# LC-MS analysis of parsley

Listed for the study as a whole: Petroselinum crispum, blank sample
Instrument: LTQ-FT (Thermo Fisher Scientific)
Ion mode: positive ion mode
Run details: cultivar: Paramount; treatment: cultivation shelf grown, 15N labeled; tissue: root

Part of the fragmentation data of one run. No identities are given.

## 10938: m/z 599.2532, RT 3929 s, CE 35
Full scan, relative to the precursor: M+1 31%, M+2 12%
(567.2949;1.00) (491.2183;0.28) (437.2623;0.25) (566.3841;0.19) (549.4483;0.12) (341.2601;0.11) (521.4382;0.06) (581.4078;0.06) (580.5051;0.05) (419.3204;0.04) (367.3873;0.04) (463.2963;0.04) (289.2284;0.04) (469.3454;0.04) (436.2552;0.03) (523.3607;0.03) (563.2761;0.03) (447.2974;0.02)

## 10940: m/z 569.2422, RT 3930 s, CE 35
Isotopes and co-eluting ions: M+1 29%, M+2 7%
(421.2183;1.00) (551.3087;0.99) (439.2864;0.52) (552.3205;0.29) (493.2099;0.28) (422.3029;0.25) (369.2713;0.23) (291.2177;0.23) (259.1627;0.23) (389.2796;0.22) (465.3372;0.15) (185.1090;0.13) (440.3513;0.11) (494.3222;0.11) (403.3000;0.09) (475.3340;0.07) (273.2565;0.07) (221.1066;0.06)

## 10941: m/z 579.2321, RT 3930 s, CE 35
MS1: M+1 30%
(561.3994;1.00) (403.3111;0.67) (405.4232;0.21) (543.2410;0.20) (409.2777;0.13) (560.3948;0.13) (431.2943;0.11) (449.2685;0.10) (404.3001;0.09) (361.2905;0.08) (515.4405;0.08) (525.3942;0.05) (391.0972;0.05) (533.3016;0.05) (542.4319;0.04) (413.2795;0.03) (443.2093;0.03) (430.6526;0.03)

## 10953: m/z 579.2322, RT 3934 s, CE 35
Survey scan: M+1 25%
(561.2014;1.00) (403.2136;0.78) (543.3609;0.20) (405.3403;0.17) (431.3274;0.13) (409.2162;0.13) (404.3644;0.07) (515.2463;0.07) (533.4453;0.06) (361.2518;0.06) (391.2687;0.06) (525.2840;0.06) (413.3181;0.05) (449.2272;0.04) (387.2551;0.03) (542.5339;0.03) (291.2023;0.03) (373.2515;0.02)

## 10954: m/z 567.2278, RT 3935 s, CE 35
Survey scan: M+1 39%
(419.2942;1.00) (491.2441;0.64) (437.2468;0.26) (523.3253;0.25) (549.3109;0.11) (333.1461;0.09) (436.4428;0.07) (463.2562;0.04) (291.1667;0.04) (548.3468;0.03) (387.2628;0.03) (257.0427;0.02)

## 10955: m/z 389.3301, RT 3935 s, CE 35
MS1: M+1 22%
(329.2874;1.00) (189.0542;0.96) (371.4131;0.12) (287.2606;0.12) (177.1773;0.11) (231.2877;0.06) (357.3236;0.04) (209.1999;0.03) (331.3120;0.03)

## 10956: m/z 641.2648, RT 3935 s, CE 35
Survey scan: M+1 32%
(461.3169;1.00) (493.1604;0.73) (511.3926;0.43) (565.4218;0.42) (609.2726;0.34) (475.3783;0.33) (479.3390;0.33) (623.3223;0.22) (510.6205;0.16) (460.2859;0.07) (622.3085;0.06) (331.2908;0.06) (443.3525;0.06) (604.9882;0.03) (474.2419;0.03)

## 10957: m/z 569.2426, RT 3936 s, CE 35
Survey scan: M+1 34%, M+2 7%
(551.3455;1.00) (421.2753;0.83) (439.2790;0.42) (552.3858;0.30) (493.2361;0.23) (259.1797;0.18) (422.3037;0.18) (389.2577;0.16) (369.2830;0.15) (291.1908;0.14) (403.2957;0.14) (185.0720;0.10) (465.2646;0.10) (440.3106;0.09) (405.3872;0.09) (273.1827;0.08) (494.2999;0.08) (475.2743;0.08)

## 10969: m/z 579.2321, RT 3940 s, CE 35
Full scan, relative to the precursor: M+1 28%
(561.3392;1.00) (403.1958;0.75) (543.4016;0.19) (405.4240;0.14) (431.2585;0.11) (409.2357;0.09) (404.3109;0.08) (391.2794;0.06) (525.2769;0.06) (361.2319;0.06) (515.4666;0.06) (449.1088;0.05) (533.5049;0.04) (413.2633;0.04) (373.1813;0.03) (497.2840;0.03) (532.8263;0.02) (297.2682;0.02)

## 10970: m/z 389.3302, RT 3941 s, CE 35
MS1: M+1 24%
(329.2964;1.00) (189.0331;0.97) (177.1234;0.13) (371.2616;0.09) (231.2603;0.07) (299.3408;0.04) (209.2308;0.04)

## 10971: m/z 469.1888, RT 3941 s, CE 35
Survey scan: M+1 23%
(261.1963;1.00) (451.3164;0.14) (293.2515;0.11) (233.2179;0.04) (383.2636;0.04) (243.2718;0.03) (425.0291;0.02) (437.4276;0.02) (365.1664;0.02)

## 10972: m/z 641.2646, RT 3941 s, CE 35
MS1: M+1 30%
(461.3207;1.00) (493.2832;0.59) (511.2767;0.53) (475.2779;0.37) (565.5149;0.36) (479.2980;0.30) (609.3690;0.30) (623.4305;0.20) (492.5747;0.14) (622.8278;0.12) (331.2511;0.10) (510.5112;0.10) (608.5605;0.08) (443.2477;0.06) (477.9644;0.02) (621.8660;0.02) (564.4140;0.02) (485.4071;0.02)

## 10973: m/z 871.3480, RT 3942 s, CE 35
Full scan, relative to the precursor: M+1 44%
(741.4030;1.00) (740.5866;0.29) (853.6348;0.10) (561.3472;0.10) (359.3773;0.07) (852.6454;0.05) (665.3340;0.04) (795.4007;0.04) (311.1633;0.03) (510.2219;0.03) (723.3758;0.03) (511.3289;0.03) (537.0812;0.03) (646.8190;0.03) (365.2694;0.02) (435.2094;0.02)

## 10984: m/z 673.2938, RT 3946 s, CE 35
(493.2583;1.00) (641.3766;0.93) (511.2130;0.93) (525.3949;0.49) (597.3454;0.47) (543.2896;0.46) (655.2623;0.31) (433.2065;0.20) (565.3071;0.19) (331.1722;0.18) (640.3486;0.16) (507.4767;0.14) (492.5582;0.12) (623.4748;0.12) (297.1396;0.11) (475.4175;0.09) (363.1193;0.08) (268.9684;0.08)

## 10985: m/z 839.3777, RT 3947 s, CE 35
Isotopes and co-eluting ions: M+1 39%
(709.4894;1.00) (708.6301;0.25) (333.1198;0.14) (561.4291;0.13) (821.5143;0.07) (691.5024;0.06) (690.8625;0.05) (279.1372;0.03) (315.0043;0.02)

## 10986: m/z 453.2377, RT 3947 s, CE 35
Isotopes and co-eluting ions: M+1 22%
(307.2625;1.00) (435.4064;0.63) (419.2525;0.41) (421.3829;0.35) (293.2446;0.34) (305.2240;0.32) (403.2503;0.28) (417.4505;0.16) (275.2085;0.15) (277.2342;0.13) (375.4497;0.11) (273.1535;0.11) (163.0400;0.10) (385.3352;0.10) (309.2561;0.09) (261.1345;0.08) (407.2975;0.08) (247.0588;0.07)

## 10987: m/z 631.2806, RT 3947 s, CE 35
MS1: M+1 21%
(599.2367;1.00) (567.2314;0.44) (598.4539;0.26) (566.4681;0.08) (613.3122;0.03) (437.3443;0.02) (612.5434;0.02)

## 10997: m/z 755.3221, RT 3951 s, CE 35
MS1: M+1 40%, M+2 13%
(607.3953;1.00) (606.6027;0.21) (625.3907;0.10) (477.3932;0.07) (383.1063;0.04) (737.4175;0.04) (589.5085;0.03) (624.5307;0.03) (279.1549;0.03) (513.2401;0.02)

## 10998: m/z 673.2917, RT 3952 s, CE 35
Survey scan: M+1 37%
(493.1940;1.00) (641.3543;0.80) (511.3123;0.80) (525.3261;0.51) (597.4130;0.45) (543.3252;0.38) (655.4802;0.17) (507.4247;0.16) (331.2285;0.16) (640.5365;0.15) (623.4882;0.13) (433.3942;0.12) (297.1262;0.11) (363.2601;0.09) (524.5878;0.08) (565.4689;0.08) (542.4538;0.08) (313.2872;0.08)

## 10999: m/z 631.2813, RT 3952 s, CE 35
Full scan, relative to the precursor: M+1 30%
(599.2540;1.00) (567.2527;0.54) (598.4125;0.26) (566.3416;0.07) (469.1457;0.03) (437.3193;0.03) (465.4570;0.02)

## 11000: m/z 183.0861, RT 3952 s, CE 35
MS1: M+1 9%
(164.9603;1.00) (147.0337;0.61) (129.0101;0.11) (141.9712;0.05) (111.0270;0.04) (68.9985;0.04) (98.9571;0.03)

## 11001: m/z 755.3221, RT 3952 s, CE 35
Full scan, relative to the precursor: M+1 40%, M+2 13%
(607.4068;1.00) (608.4473;0.26) (625.3187;0.15) (477.3420;0.07) (383.1991;0.04) (737.4119;0.03) (626.2985;0.03) (589.3981;0.03) (279.1675;0.03) (513.2964;0.02)

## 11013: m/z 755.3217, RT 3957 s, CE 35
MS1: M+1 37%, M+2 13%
(607.3437;1.00) (625.4310;0.10) (477.2770;0.07) (737.3904;0.04) (383.2766;0.03) (279.2527;0.02) (624.6417;0.02)

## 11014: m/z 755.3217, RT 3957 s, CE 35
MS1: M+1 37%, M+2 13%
(607.4058;1.00) (608.3955;0.33) (625.2714;0.14) (477.3000;0.07) (737.3790;0.04) (626.4374;0.04) (383.2781;0.03) (279.1351;0.03) (513.2787;0.02) (589.3726;0.02)

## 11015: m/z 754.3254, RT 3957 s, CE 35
(606.2834;1.00) (607.4296;0.27) (624.3696;0.10) (476.3276;0.05) (736.5231;0.04) (625.3017;0.04) (477.3178;0.04) (382.2883;0.04) (512.3329;0.03) (278.1758;0.02)

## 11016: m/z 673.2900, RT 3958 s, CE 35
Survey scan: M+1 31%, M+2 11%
(493.2103;1.00) (641.4603;0.70) (511.2574;0.69) (525.2873;0.49) (597.4078;0.34) (543.2556;0.34) (640.5861;0.18) (655.4844;0.13) (507.3929;0.12) (433.3591;0.11) (331.2956;0.11) (510.4210;0.11) (565.4711;0.11) (297.1078;0.10) (623.2175;0.10) (596.7452;0.09) (475.3880;0.07) (542.5949;0.07)

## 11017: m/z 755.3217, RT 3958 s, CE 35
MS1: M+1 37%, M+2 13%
(608.4349;1.00) (607.6417;0.31) (609.4005;0.22) (626.3462;0.15) (478.3683;0.05) (738.4057;0.05) (625.4322;0.04) (477.3571;0.03) (383.2430;0.03) (627.4312;0.02) (590.4457;0.02) (279.1554;0.02)

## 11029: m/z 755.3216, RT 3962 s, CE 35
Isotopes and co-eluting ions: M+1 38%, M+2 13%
(607.4034;1.00) (606.6608;0.12) (625.3196;0.11) (477.3831;0.06) (737.5298;0.04) (383.2079;0.04) (589.3677;0.03) (279.2024;0.03)

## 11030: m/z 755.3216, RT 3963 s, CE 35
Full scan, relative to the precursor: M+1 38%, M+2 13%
(607.4021;1.00) (608.4061;0.28) (625.3066;0.14) (477.3835;0.06) (383.2240;0.04) (737.4100;0.04) (626.4055;0.03) (279.1537;0.03) (513.3611;0.03)

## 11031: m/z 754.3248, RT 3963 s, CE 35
(606.4167;1.00) (607.3808;0.31) (624.3849;0.12) (605.6502;0.12) (736.4404;0.05) (477.4025;0.05) (476.2924;0.05) (382.2292;0.04) (512.2519;0.03) (625.4821;0.03) (278.1096;0.02) (588.4621;0.02)
